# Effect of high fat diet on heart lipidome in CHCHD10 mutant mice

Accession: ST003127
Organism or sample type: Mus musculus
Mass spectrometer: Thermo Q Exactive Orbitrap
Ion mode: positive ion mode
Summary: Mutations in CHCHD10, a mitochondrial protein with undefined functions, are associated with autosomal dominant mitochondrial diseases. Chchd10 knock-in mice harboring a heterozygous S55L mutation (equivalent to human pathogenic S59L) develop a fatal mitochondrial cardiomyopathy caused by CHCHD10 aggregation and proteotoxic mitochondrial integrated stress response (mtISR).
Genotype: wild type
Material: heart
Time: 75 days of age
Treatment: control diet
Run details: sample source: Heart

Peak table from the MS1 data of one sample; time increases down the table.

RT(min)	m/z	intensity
21.79	850.6730	1.8e6
21.79	626.5715	1.6e6
21.79	828.6910	1.2e6
21.79	766.6569	8.1e5
21.79	646.5767	6.0e5
21.79	673.5165	3.3e5
21.79	353.3047	2.7e5
21.81	657.5428	1.5e6
21.81	666.6389	1.3e6
21.81	631.5272	9.5e5
21.81	810.6816	7.1e5
21.81	688.6207	5.4e5
21.81	1076.7904	5.0e5
21.81	553.3895	4.4e5
21.81	617.5492	2.7e5
21.83	580.6391	4.1e6
21.83	740.6163	3.1e6
21.83	745.5726	1.4e6
21.83	792.6714	6.6e5
21.83	761.5477	3.4e5
21.85	596.5977	1.6e6
21.87	721.5735	2.9e6
21.87	802.6318	1.3e6
21.87	737.5480	7.4e5
21.87	784.6651	5.0e5
21.87	389.3047	4.2e5
21.87	735.5324	3.5e5
21.89	714.6030	2.8e6
21.89	852.6470	1.4e6
21.89	719.5585	1.3e6
21.89	678.6033	8.9e5
21.89	699.5891	4.9e5
21.89	683.5586	4.1e5
21.89	536.1655	2.8e5
21.89	874.6267	2.7e5
21.91	672.5926	1.5e6
21.91	695.7014	5.6e5
21.91	652.6317	4.4e5
21.91	637.5566	3.6e5
21.91	824.6139	3.6e5
21.91	660.6298	3.4e5
21.93	655.5661	1.9e6
21.93	640.6235	1.8e6
21.93	677.5478	1.1e6
21.93	709.7175	7.1e5
21.93	662.6052	6.1e5
21.93	832.6767	5.9e5
21.93	797.4541	3.6e5
21.95	858.6932	9.6e5
21.95	653.5485	7.5e5
21.95	648.5921	5.6e5
21.95	382.2585	4.0e5
21.97	818.7183	2.1e6
21.97	572.5760	2.7e5
21.99	834.6785	4.1e6
21.99	812.6968	3.1e6
21.99	794.6862	9.1e5
21.99	850.6560	3.5e5
21.99	986.8373	3.3e5
21.99	678.6497	3.2e5
21.99	902.7439	2.9e5
22.01	666.6857	1.7e6
22.01	652.6731	1.0e6
22.01	851.6970	8.5e5
22.01	1186.1892	3.7e5
22.01	361.2734	2.8e5
22.03	592.6754	3.2e6
22.03	651.6499	6.5e5
22.03	637.6364	5.7e5
22.03	638.6581	3.8e5
22.03	310.3104	3.2e5
22.05	747.5887	6.2e5
22.05	831.6960	3.2e5
22.07	906.2584	4.7e6
22.07	742.6340	1.7e6
22.07	596.5972	1.5e6
22.07	771.7366	3.6e5
22.07	680.5835	3.1e5
22.07	774.6737	2.7e5
22.09	1028.7884	3.4e6
22.09	577.5186	2.0e6
22.09	1033.7433	1.9e6
22.09	804.6829	1.3e6
22.09	575.5033	4.6e5
22.09	1055.7259	4.4e5
22.09	1002.7752	3.3e5
22.11	367.3202	4.9e6
22.11	687.5317	3.0e6
22.11	649.5757	2.3e6
22.11	756.5356	6.3e5
22.11	1052.7619	4.7e5
22.11	708.6497	3.6e5
22.11	597.5445	3.0e5
22.11	993.7508	2.9e5
22.13	619.5269	4.4e6
22.13	579.5345	4.3e6
22.13	313.2732	2.3e6
22.13	661.5164	2.3e6
22.13	623.5612	1.8e6
22.13	774.3557	9.8e5
22.13	635.5005	7.3e5
22.13	730.5192	5.4e5
22.13	1052.8746	4.1e5
22.13	758.3820	3.6e5
22.13	1047.8107	3.0e5
22.13	1078.8001	2.6e5
22.15	753.4274	1.7e6
22.15	1016.8040	1.2e6
22.15	1054.8058	7.6e5
22.15	1081.9255	4.2e5
22.15	679.5631	3.9e5
22.15	911.7306	2.7e5
22.17	657.5804	1.6e6
22.17	603.5333	1.3e6
22.17	563.5391	1.3e6
22.17	581.5509	1.2e6
22.17	1095.9413	9.7e5
22.17	674.6059	6.6e5
22.17	706.6803	6.2e5
22.17	612.6074	4.0e5
22.17	682.6343	3.5e5
22.17	1038.8601	3.2e5
22.19	749.7484	1.6e6
22.19	686.5848	1.4e6
22.19	735.7324	1.1e6
22.19	894.6932	4.9e5
22.19	1059.7586	3.9e5
22.21	697.5732	2.5e6
22.21	713.5490	5.4e5
22.21	566.5889	3.7e5
22.21	395.3517	3.3e5
22.22	872.7092	5.0e6
22.22	846.6936	3.3e6
22.22	780.6697	1.4e6
22.22	806.6853	1.2e6
22.22	654.6385	1.1e6
22.22	754.6554	6.0e5
22.22	675.5890	5.8e5
22.22	704.6164	3.0e5
22.22	760.6199	3.0e5
22.22	684.6505	3.0e5
22.24	723.7328	4.5e6
22.24	787.6686	4.3e6
22.24	709.7172	3.3e6
22.24	580.6025	3.0e6
22.24	813.6834	2.9e6
22.24	660.5686	2.2e6
22.24	666.6494	2.2e6
22.24	794.5678	1.8e6
22.24	836.6144	1.7e6
22.24	680.6657	1.4e6
22.24	759.6367	1.3e6
22.24	586.5915	1.2e6
22.24	768.5531	1.2e6
22.24	776.5585	1.2e6
22.24	811.6027	1.1e6
22.24	816.6470	1.1e6
22.24	838.6291	9.9e5
22.24	695.6982	9.5e5
22.24	762.5971	9.3e5
22.24	787.6060	8.8e5
22.24	752.5605	5.7e5
22.24	369.3511	4.5e5
22.24	264.2681	4.0e5
22.24	895.6964	3.7e5
22.24	1104.8208	3.6e5
22.24	826.7109	3.3e5
22.24	831.7310	2.8e5
22.26	736.7347	7.1e5
22.26	369.3361	6.6e5
22.26	809.6978	4.7e5
22.26	986.7547	2.7e5
22.28	742.6339	1.9e6
22.28	1007.7860	3.9e5
22.30	607.6197	2.0e6
22.30	846.6354	6.4e5
22.30	589.5548	3.5e5
22.32	843.7304	2.8e6
22.32	716.6182	2.0e6
22.32	607.5667	6.3e5
22.32	771.7361	5.5e5
22.32	732.6135	3.8e5
22.32	545.4568	2.9e5
22.34	749.5472	2.9e6
22.34	765.5224	8.2e5
22.34	898.7231	5.7e5
22.34	723.5880	4.2e5
22.36	980.2774	1.8e6
22.36	771.6028	1.7e6
22.36	786.6384	1.3e6
22.36	768.6729	5.8e5
22.36	577.4253	5.6e5
22.36	467.3154	4.4e5
22.36	1036.7677	4.4e5
22.36	878.7439	3.5e5
22.36	591.4410	3.4e5
22.36	603.4408	3.2e5
22.36	785.6197	3.1e5
22.36	399.2525	2.9e5
22.36	523.3786	2.9e5
22.38	718.6337	4.0e6
22.38	626.5897	1.8e6
22.38	983.2765	8.3e5
22.38	645.4878	6.9e5
22.38	571.4721	6.4e5
22.38	535.3786	5.3e5
22.38	701.6066	3.9e5
22.38	509.3627	3.8e5
22.38	879.7438	3.2e5
22.38	1008.7940	3.0e5
22.38	671.5047	2.9e5
22.38	455.3149	2.8e5
22.40	680.6179	3.0e6
22.40	830.6613	2.9e6
22.40	531.4075	2.8e6
22.40	904.7588	1.5e6
22.40	792.5526	1.3e6
22.40	1014.7863	7.1e5
22.40	794.6868	6.7e5
22.40	674.6071	6.2e5
22.40	764.5214	5.8e5
22.40	676.6579	5.7e5
22.40	627.5702	5.4e5
22.40	758.6282	4.7e5
22.40	645.5802	4.4e5
22.40	677.6619	4.3e5
22.40	282.2787	4.0e5
22.40	1080.8201	3.6e5
22.40	676.9998	3.1e5
22.40	1035.7583	3.0e5
22.40	653.5474	2.9e5
22.40	921.7516	2.8e5
22.40	790.5363	2.6e5
22.42	654.6024	2.7e6
22.42	1004.7881	2.6e6
22.42	1032.7990	1.8e6
22.42	621.4868	1.5e6
22.42	656.5809	1.2e6
22.42	768.6451	1.1e6
22.42	856.7020	1.1e6
22.42	812.6958	9.6e5
22.42	620.5744	5.0e5
22.42	969.7494	4.2e5
22.42	627.5343	4.1e5
22.42	1028.7950	4.0e5
22.42	1040.8022	3.5e5
22.42	1049.8250	3.1e5
22.42	355.3201	3.0e5
22.42	1022.8536	2.7e5
22.42	838.6695	2.7e5
22.42	633.5298	2.7e5
22.44	577.5186	3.0e6
22.44	662.6433	2.5e6
22.44	806.5694	1.1e6
22.44	930.7749	1.1e6
22.44	886.7234	8.0e5
22.44	630.5952	8.0e5
22.44	662.9468	7.2e5
22.44	758.5677	6.9e5
22.44	759.6343	6.0e5
22.44	619.5659	5.4e5
22.44	698.6077	4.6e5
22.44	888.7654	3.9e5
22.44	595.5843	3.8e5
22.44	1013.7757	2.7e5
22.46	648.6063	5.4e6
22.46	613.5702	4.0e6
22.46	614.5729	2.8e6
22.46	841.6799	2.4e6
22.46	744.6464	2.1e6
22.46	819.6250	1.8e6
22.46	644.6345	1.5e6
22.46	860.7058	5.9e5
22.46	784.5847	4.5e5
22.46	881.4723	4.3e5
22.46	782.6289	3.9e5
22.46	808.6430	3.1e5
22.46	660.9526	2.9e5
22.46	795.5690	2.9e5
22.46	531.4923	2.8e5
22.46	789.6773	2.7e5
22.48	797.6428	4.8e6
22.48	668.6538	4.4e6
22.48	624.6280	3.6e6
22.48	1056.8204	2.4e6
22.48	1030.7987	2.3e6
22.48	835.5998	2.0e6
22.48	832.7004	1.8e6
22.48	726.6387	1.4e6
22.48	709.6118	1.3e6
22.48	928.7730	9.5e5
22.48	706.6323	6.3e5
22.48	385.2730	5.6e5
22.48	916.7055	5.5e5
22.48	585.4868	5.2e5
22.48	707.6381	5.0e5
22.48	698.6639	4.3e5
22.48	840.6823	4.0e5
22.48	840.7267	3.4e5
22.48	898.4970	3.3e5
22.48	954.7726	3.2e5
22.48	995.7661	3.2e5
22.48	666.6361	3.0e5
22.48	922.7558	2.9e5
22.50	723.7320	2.4e6
22.50	737.7479	2.0e6
22.50	680.6640	1.2e6
22.50	796.6323	1.2e6
22.50	658.6106	9.5e5
22.50	694.6809	9.4e5
22.50	600.6054	6.1e5
22.50	914.7790	4.2e5
22.50	264.2681	3.3e5
22.50	759.5723	3.3e5
22.50	429.3719	3.0e5
22.52	673.5174	1.2e6
22.52	782.5701	7.6e5
22.52	908.7877	3.9e5
22.52	823.7153	3.8e5
22.52	825.4831	3.3e5
22.52	1082.8325	3.2e5
22.52	310.3100	2.6e5
22.54	547.4718	3.3e6
22.54	683.5976	2.1e6
22.54	858.7174	1.9e6
22.54	700.6234	1.9e6
22.54	1075.8394	9.5e5
22.54	708.6113	6.6e5
22.54	684.6320	4.6e5
22.54	594.6196	4.2e5
22.54	676.6223	4.1e5
22.54	1106.8353	3.6e5
22.54	770.6659	3.5e5
22.56	798.6418	4.2e6
22.56	682.5990	6.7e5
22.56	1078.8172	5.8e5
22.56	934.8038	5.1e5
22.56	934.7503	4.0e5
22.56	572.5244	3.5e5
22.56	895.7381	2.8e5
22.56	1016.7997	2.6e5
22.58	908.7323	8.0e5
22.58	1006.7812	7.4e5
22.58	720.6863	3.8e5
22.58	960.7627	3.5e5
22.60	621.6298	1.4e6
22.60	1169.7389	1.4e6
22.60	882.7171	1.3e6
22.60	1055.2949	9.1e5
22.60	1187.7497	6.5e5
22.60	1054.2943	6.4e5
22.60	809.5846	4.4e5
22.60	930.7230	2.8e5
22.62	833.4712	3.6e6
22.62	617.5124	3.5e6
22.62	851.4802	1.8e6
22.63	659.5947	1.9e6
22.63	782.6842	1.6e6
22.63	395.3514	7.0e5
22.63	900.7410	5.9e5
22.63	677.6063	5.8e5
22.65	337.2732	3.6e6
22.65	850.4982	2.7e6
22.65	781.4574	2.2e6
22.65	808.7019	2.1e6
22.65	874.7226	1.2e6
22.65	1034.8162	1.1e6
22.65	367.3203	9.8e5
22.65	754.6506	7.7e5
22.65	600.5711	5.3e5
22.67	634.5404	3.0e6
22.67	633.5800	2.8e6
22.67	369.3359	1.1e6
22.67	784.6415	8.7e5
22.67	370.4039	5.9e5
22.67	702.6374	5.0e5
22.67	643.5289	3.7e5
22.67	1051.8418	2.6e5
22.69	642.6027	5.2e6
22.69	607.5644	4.1e6
22.69	339.2888	1.7e6
22.69	341.3045	1.6e6
22.69	815.6994	9.6e5
22.69	682.6698	5.7e5
22.69	712.6821	5.6e5
22.69	620.7065	4.4e5
22.69	758.6257	2.9e5
22.69	658.6476	2.9e5
22.71	720.6496	2.6e6
22.71	1180.9104	7.5e5
22.71	614.6226	6.4e5
22.71	875.7258	6.1e5
22.71	676.6578	5.8e5
22.71	675.5348	5.7e5
22.71	1014.7857	5.4e5
22.71	651.5898	5.3e5
22.71	639.6482	3.6e5
22.71	387.2887	2.8e5
22.73	587.5040	1.9e6
22.73	1062.8841	9.0e5
